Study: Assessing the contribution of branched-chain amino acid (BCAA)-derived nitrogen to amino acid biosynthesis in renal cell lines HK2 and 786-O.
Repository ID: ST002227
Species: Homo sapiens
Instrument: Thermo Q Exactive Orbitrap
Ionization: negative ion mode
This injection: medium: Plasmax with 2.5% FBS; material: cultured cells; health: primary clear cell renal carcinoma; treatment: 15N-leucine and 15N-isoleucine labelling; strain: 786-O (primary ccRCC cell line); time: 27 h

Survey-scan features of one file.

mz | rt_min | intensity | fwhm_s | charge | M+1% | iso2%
425.080 | 12.70 | 1.1e5 | 10 | - | - | -
124.001 | 12.70 | 5.3e4 | 13 | - | - | -
222.764 | 12.70 | 5.2e4 | 9 | - | - | -
176.889 | 12.73 | 1.4e5 | 39 | - | - | -
319.043 | 12.73 | 8.8e4 | 10 | - | - | -
94.993 | 12.73 | 8.0e4 | 11 | - | - | -
652.799 | 12.75 | 1.6e5 | 39 | - | - | -
194.927 | 12.75 | 1.2e5 | 25 | - | - | -
122.024 | 12.75 | 5.7e4 | 8 | - | - | -
261.149 | 12.75 | 5.5e4 | 15 | - | - | -
356.989 | 12.75 | 5.3e4 | 9 | - | - | -
179.884 | 12.77 | 2.1e5 | 66 | - | - | -
356.999 | 12.77 | 1.8e5 | 10 | - | - | -
259.022 | 12.79 | 5.7e5 | 13 | 1 | 9 | -
180.882 | 12.79 | 7.0e4 | 10 | - | - | -
103.999 | 12.81 | 5.3e5 | 6 | - | - | -
198.893 | 12.81 | 5.0e5 | 69 | - | - | -
646.782 | 12.81 | 7.3e4 | 28 | - | - | -
160.949 | 12.81 | 5.3e4 | 11 | - | - | -
105.936 | 12.83 | 6.2e5 | 69 | - | - | -
275.088 | 12.83 | 1.8e5 | 10 | - | - | -
141.092 | 12.83 | 1.2e5 | 302 | - | - | -
276.085 | 12.83 | 9.7e4 | 10 | - | - | -
113.024 | 12.83 | 5.8e4 | 10 | - | - | -
574.795 | 12.83 | 5.6e4 | 13 | - | - | -
434.804 | 12.83 | 5.3e4 | 10 | - | - | -
401.060 | 12.85 | 1.3e5 | 10 | - | - | -
194.956 | 12.85 | 8.7e4 | 9 | - | - | -
355.838 | 12.85 | 7.6e4 | 35 | - | - | -
674.780 | 12.85 | 7.1e4 | 26 | - | - | -
402.056 | 12.85 | 5.4e4 | 6 | - | - | -
694.754 | 12.85 | 5.0e4 | 13 | - | - | -
303.083 | 12.87 | 2.1e5 | 11 | - | - | -
456.846 | 12.87 | 1.5e5 | 35 | - | - | -
155.071 | 12.87 | 8.2e4 | 21 | - | - | -
304.079 | 12.87 | 7.1e4 | 10 | - | - | -
199.133 | 12.87 | 6.7e4 | 21 | - | - | -
196.922 | 12.87 | 6.5e4 | 16 | - | - | -
178.880 | 12.87 | 5.2e4 | 43 | - | - | -
129.092 | 12.89 | 6.3e5 | 14 | - | - | -
